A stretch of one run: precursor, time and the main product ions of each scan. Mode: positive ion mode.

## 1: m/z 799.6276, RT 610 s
++++ [> 70 %]:
799.6277
+ [≤ 10 %]:
798.0700, 797.6066, 795.6290, 795.5413, 785.3450, 783.5397, 781.6346, 759.3646, 743.6034, 740.8422, 732.0214, 712.0229, 630.5298, 621.4214, 536.8241, 535.0969, 525.3345, 417.1733, 366.2307, 355.2818, 345.1498, 312.1855, 311.1910, 309.2185, 281.1526, 216.9212, 132.9801

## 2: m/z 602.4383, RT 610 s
++++ [> 70 %]:
602.4347
++ [10–30 %]:
599.4130
+ [≤ 10 %]:
600.4612, 599.5513, 598.9387, 565.0270, 560.5737, 558.0609, 541.1787, 523.4238, 472.9926, 463.7474, 432.1483, 393.3542, 362.2442, 348.9168, 327.2379, 308.1465, 267.1160, 214.1295, 210.9884, 209.0750, 206.0843, 195.0971, 166.1233, 137.0630, 95.0829, 80.9497

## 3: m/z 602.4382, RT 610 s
++++ [> 70 %]:
602.4424
+ [≤ 10 %]:
600.5147, 600.4537, 600.0981, 599.9462, 599.4930, 599.3943, 589.3428, 579.3696, 570.6417, 562.1769, 537.2650, 503.3731, 414.7859, 387.0917, 327.3403, 325.3255, 320.2247, 302.1475, 263.1324, 259.1974, 217.1926

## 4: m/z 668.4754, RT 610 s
++++ [> 70 %]:
668.4698
++ [10–30 %]:
666.9677, 666.0063
+ [≤ 10 %]:
666.4595, 665.5405, 664.9885, 661.8674, 655.6255, 649.1125, 604.0783, 603.9409, 603.6010, 542.4760, 541.2654, 540.0419, 439.3302, 437.9819, 389.2690, 323.2855, 292.9847, 275.2736, 216.8681, 199.0951, 177.1107, 155.1784, 146.0988, 137.0632, 85.0928

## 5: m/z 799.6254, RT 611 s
++++ [> 70 %]:
799.6274
+ [≤ 10 %]:
797.8520, 797.6452, 797.5643, 796.8905, 796.6282, 796.0521, 795.6452, 795.3807, 781.6666, 770.3512, 740.8270, 737.4979, 735.9459, 713.0039, 646.4572, 637.3371, 554.2714, 350.1734, 291.2150, 286.9477, 279.1822, 271.1504, 211.2425, 181.0843, 148.0446, 136.0892, 87.0824

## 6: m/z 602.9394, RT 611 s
++++ [> 70 %]:
602.9388
+ [≤ 10 %]:
601.3692, 600.5667, 600.5034, 600.4647, 599.9610, 599.5059, 599.4418, 599.1650, 579.7087, 560.8056, 531.9963, 475.3298, 416.2150, 319.1932, 307.1551, 284.1541, 280.2611, 258.2755, 257.0394, 230.9919, 212.2382, 195.0994, 163.9575, 159.1368, 152.0766, 137.0531, 123.0401

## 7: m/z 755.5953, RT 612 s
++++ [> 70 %]:
755.5987
+ [≤ 10 %]:
754.0437, 753.5992, 753.5372, 752.8314, 752.6874, 723.3108, 715.9617, 705.4892, 688.1073, 668.4811, 570.3586, 564.3870, 497.2892, 426.0693, 372.2434, 352.2470, 314.7433, 284.2635, 249.1524, 225.1152, 219.1480, 219.0063, 211.1030, 211.0808, 186.1196, 163.1338, 131.1070

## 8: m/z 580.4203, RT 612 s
++++ [> 70 %]:
580.4227
++ [10–30 %]:
282.2825
+ [≤ 10 %]:
578.4625, 577.5270, 577.4813, 577.3801, 577.3298, 546.3342, 415.1729, 411.2037, 405.3305, 343.3437, 326.2983, 321.2986, 314.0880, 283.2887, 275.1320, 253.1093, 237.0007, 205.1514, 203.0208, 199.1356, 193.0699, 190.9052, 154.0647, 121.0439, 95.0850, 89.0604

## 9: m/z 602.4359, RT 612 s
++++ [> 70 %]:
602.4375
+ [≤ 10 %]:
600.5663, 600.4663, 599.9503, 599.4554, 599.3951, 598.0844, 582.3995, 557.4474, 545.0371, 544.4086, 541.2963, 439.0366, 419.3510, 375.1731, 310.2706, 305.2967, 293.2513, 282.2761, 270.2872, 238.1363, 227.1281, 213.1195, 186.1259, 165.9851, 123.0433, 117.9517, 103.0800

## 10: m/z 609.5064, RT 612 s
++++ [> 70 %]:
609.5022
++ [10–30 %]:
607.4302
+ [≤ 10 %]:
607.3579, 606.5990, 605.7399, 590.7427, 588.9487, 580.0722, 497.3113, 482.9892, 477.3339, 470.0063, 388.9757, 387.2211, 313.0219, 308.2916, 294.1465, 291.1682, 273.1871, 265.0987, 247.0982, 217.1129, 211.0654, 208.8881, 203.0530, 183.0986, 132.9861, 87.0480

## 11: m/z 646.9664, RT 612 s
++++ [> 70 %]:
646.9662
+++ [30–70 %]:
645.4512, 282.2790
++ [10–30 %]:
563.5438
+ [≤ 10 %]:
645.1815, 644.9456, 644.5216, 643.7484, 643.5027, 643.4434, 630.4222, 483.1919, 480.2391, 434.2067, 386.3593, 380.2758, 379.1587, 350.1585, 327.3251, 311.2915, 311.1096, 309.1444, 291.2384, 280.1254, 229.1235, 194.1443, 169.9912, 123.1317

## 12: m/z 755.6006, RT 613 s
++++ [> 70 %]:
755.6033
+ [≤ 10 %]:
754.0386, 753.8864, 753.5667, 753.5168, 752.5403, 752.4859, 752.1636, 751.5138, 727.9361, 727.1447, 708.4094, 687.5112, 671.4240, 621.3849, 610.3845, 603.4354, 589.4706, 450.3525, 423.2964, 392.2691, 338.9982, 307.9590, 283.1711, 274.1769, 152.9823, 118.0955, 101.1019

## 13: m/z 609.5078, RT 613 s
++++ [> 70 %]:
609.5070
+ [≤ 10 %]:
607.6060, 607.0567, 606.5922, 569.3772, 526.9995, 471.7673, 463.0208, 413.3676, 373.2377, 327.0613, 323.1073, 309.3224, 297.2899, 292.1964, 291.1307, 280.2828, 266.0217, 234.0159, 217.1728, 203.0191, 198.1362, 168.9893, 161.0242, 159.9641, 131.0803, 123.0411, 92.9903

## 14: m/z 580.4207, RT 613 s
++++ [> 70 %]:
580.4243
++ [10–30 %]:
282.2813
+ [≤ 10 %]:
578.6561, 578.5634, 577.5338, 575.7253, 514.3036, 497.1875, 419.0087, 418.3446, 412.8960, 344.8886, 344.3174, 303.8232, 289.2432, 287.9478, 264.2832, 223.0622, 221.0804, 217.1072, 215.0653, 198.2325, 184.9834, 179.0661, 167.0647, 109.1037, 103.0715, 81.0314

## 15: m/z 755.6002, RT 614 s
++++ [> 70 %]:
755.6010
+ [≤ 10 %]:
753.6427, 753.5378, 753.3738, 752.9879, 752.7609, 752.6608, 752.5378, 751.6782, 751.6478, 739.9879, 736.7571, 719.8692, 712.1343, 711.7722, 706.8288, 701.8099, 674.4557, 589.4833, 564.4271, 466.3059, 463.0347, 434.2313, 396.4127, 346.7205, 113.0590

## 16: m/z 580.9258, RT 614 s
++++ [> 70 %]:
580.9221
+ [≤ 10 %]:
579.4158, 579.2987, 578.4594, 577.9902, 551.4419, 493.7226, 493.2462, 431.7210, 422.7846, 414.9796, 413.1916, 412.1314, 402.1567, 393.2714, 365.0077, 347.1740, 347.0343, 329.0167, 309.3047, 291.1923, 282.2856, 268.0583, 253.1120, 243.2137, 243.1682, 174.0754, 89.0600

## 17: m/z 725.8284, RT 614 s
++++ [> 70 %]:
685.4313
+++ [30–70 %]:
723.4845, 723.2935, 722.5004, 722.4736, 701.5171, 686.4446, 669.4518
++ [10–30 %]:
723.7050, 722.6360, 722.5714, 722.1319, 668.1102, 551.3461, 496.3131, 495.2670, 458.3660, 442.1432, 391.0477, 329.0743, 301.1672, 293.1754, 287.1266, 211.9950, 135.0056

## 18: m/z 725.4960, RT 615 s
++++ [> 70 %]:
725.4951, 685.4393
++ [10–30 %]:
723.6230, 723.5406, 723.5007, 723.4216, 722.5789, 722.4467, 722.3840, 722.1566, 706.2267, 686.4390, 668.1486, 655.4605, 633.4891, 603.3712, 594.9357, 440.1831, 400.2706, 389.2483, 354.3433, 225.1180, 213.1104, 201.0789, 175.1380, 159.1343, 157.1232, 149.0246

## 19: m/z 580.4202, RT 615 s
++++ [> 70 %]:
580.4239
++ [10–30 %]:
282.2790
+ [≤ 10 %]:
577.3341, 438.9994, 430.0124, 425.1139, 415.0020, 409.1849, 392.2380, 369.9055, 365.0270, 345.1538, 333.1355, 326.3097, 312.8190, 281.3001, 275.1540, 261.1825, 260.0680, 228.1476, 217.0987, 209.0759, 191.0600, 181.0860, 167.1809, 123.0434, 117.0910, 115.0775

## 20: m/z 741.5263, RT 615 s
++++ [> 70 %]:
741.5267
++ [10–30 %]:
739.8415, 739.5720, 738.5115, 467.8059, 311.2637, 306.1988
+ [≤ 10 %]:
738.0360, 725.4819, 721.4837, 685.2324, 683.4628, 681.2947, 679.4339, 579.3400, 574.8942, 485.3394, 403.2309, 383.1760, 337.0966, 314.1755, 313.3138, 309.1222, 273.1984, 244.1628, 226.1866, 195.1544, 101.1124

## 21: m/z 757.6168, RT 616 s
++++ [> 70 %]:
757.6179
++ [10–30 %]:
755.5983
+ [≤ 10 %]:
756.0372, 755.8746, 755.8351, 755.7445, 755.7027, 755.3380, 755.1830, 755.0684, 755.0264, 754.8492, 754.6954, 754.0629, 725.5414, 719.2184, 712.6767, 701.8250, 699.4822, 697.8010, 674.9567, 493.6738, 415.1765, 336.2343, 261.0157, 220.0361, 175.1329, 166.1277

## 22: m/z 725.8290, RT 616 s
++++ [> 70 %]:
725.8278
+++ [30–70 %]:
686.4365, 685.4345
++ [10–30 %]:
723.4950
+ [≤ 10 %]:
723.6082, 723.5524, 722.6061, 722.5024, 721.4823, 692.2357, 668.1147, 664.4545, 611.4197, 599.4695, 559.4065, 444.2375, 388.2271, 386.3109, 306.2123, 291.1887, 187.1329, 154.9694, 137.1075

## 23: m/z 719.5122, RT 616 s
++++ [> 70 %]:
719.5060
++ [10–30 %]:
599.3935, 247.8275, 217.0969
+ [≤ 10 %]:
717.9327, 717.4683, 716.2253, 716.1409, 715.6022, 683.0072, 668.7846, 608.9443, 554.8826, 501.8326, 496.8390, 475.0629, 472.3913, 447.2667, 445.2811, 438.7847, 400.1925, 340.1425, 313.2115, 253.1151, 233.1749, 186.0266, 117.9568, 99.0876

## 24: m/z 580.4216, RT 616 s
++++ [> 70 %]:
580.4247
++ [10–30 %]:
578.5567, 177.1425, 171.9948, 156.9927
+ [≤ 10 %]:
577.4841, 577.4014, 510.2039, 508.0868, 442.9507, 427.2188, 380.9153, 365.8768, 355.1315, 332.3252, 323.0382, 309.1862, 277.0608, 267.1075, 238.1087, 219.1803, 184.9890, 153.0207, 150.9485, 137.0573, 117.9587, 112.0847, 99.0812

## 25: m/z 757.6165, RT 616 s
++++ [> 70 %]:
757.6179
+ [≤ 10 %]:
756.0344, 755.8377, 755.6002, 755.5336, 755.2976, 755.1763, 755.0189, 754.8448, 754.7551, 754.6098, 754.5176, 753.6050, 746.3487, 727.5131, 701.8082, 698.4992, 514.8149, 509.8456, 462.3030, 113.1328

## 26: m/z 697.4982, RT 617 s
++++ [> 70 %]:
697.4970
++ [10–30 %]:
695.5731, 695.4678, 695.0319, 694.6000, 694.4824, 693.9802, 499.3956
+ [≤ 10 %]:
695.9542, 631.4631, 588.9390, 585.5047, 540.7330, 533.2585, 524.3347, 463.2892, 397.2877, 381.1096, 381.0393, 372.3021, 313.3054, 302.1743, 228.0345, 217.1072, 211.0860, 97.0025, 81.0693

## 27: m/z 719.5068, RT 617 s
++++ [> 70 %]:
719.5143
++ [10–30 %]:
717.5228, 717.0350, 177.1099
+ [≤ 10 %]:
717.4722, 717.2804, 715.9937, 715.8297, 672.4587, 669.9902, 659.4969, 653.9716, 612.4167, 563.3660, 552.9949, 551.8963, 537.2712, 466.3067, 405.2639, 380.7373, 379.7299, 331.2225, 256.2657, 237.0702, 209.0857, 186.1228, 175.0961

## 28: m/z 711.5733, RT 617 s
++++ [> 70 %]:
711.5723
+ [≤ 10 %]:
709.4966, 709.1163, 708.8550, 708.4706, 707.5282, 706.7944, 692.4544, 675.4850, 669.5315, 657.7974, 642.5045, 641.5134, 599.3967, 579.3959, 444.1698, 349.1774, 316.0115, 298.8821, 262.2247, 259.8521, 251.1171, 195.9619, 166.1082, 165.0476, 160.0230, 118.0961, 101.0638

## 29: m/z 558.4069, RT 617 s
++++ [> 70 %]:
558.4132
++ [10–30 %]:
555.4380, 321.1378, 189.0446
+ [≤ 10 %]:
516.9323, 511.7240, 423.2082, 417.2289, 389.1801, 386.9866, 385.0331, 365.1428, 292.2990, 282.2859, 281.2991, 281.1433, 270.9577, 269.2516, 251.1215, 237.1165, 219.0155, 216.1501, 195.1049, 178.8935, 136.1210, 127.0880, 115.9642, 109.1041

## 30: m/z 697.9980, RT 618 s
++++ [> 70 %]:
697.9954
++ [10–30 %]:
696.0303, 695.5457, 695.2235, 694.9866, 681.1463, 679.1257, 678.3022, 672.4575, 659.9139, 656.1908, 645.1440, 582.5947, 537.3041, 371.2126, 255.2695, 249.0547, 233.1125, 135.0000, 101.0724
+ [≤ 10 %]:
695.7158, 695.6346, 677.9970, 663.4539, 543.4207, 458.3205, 300.9956, 198.2256
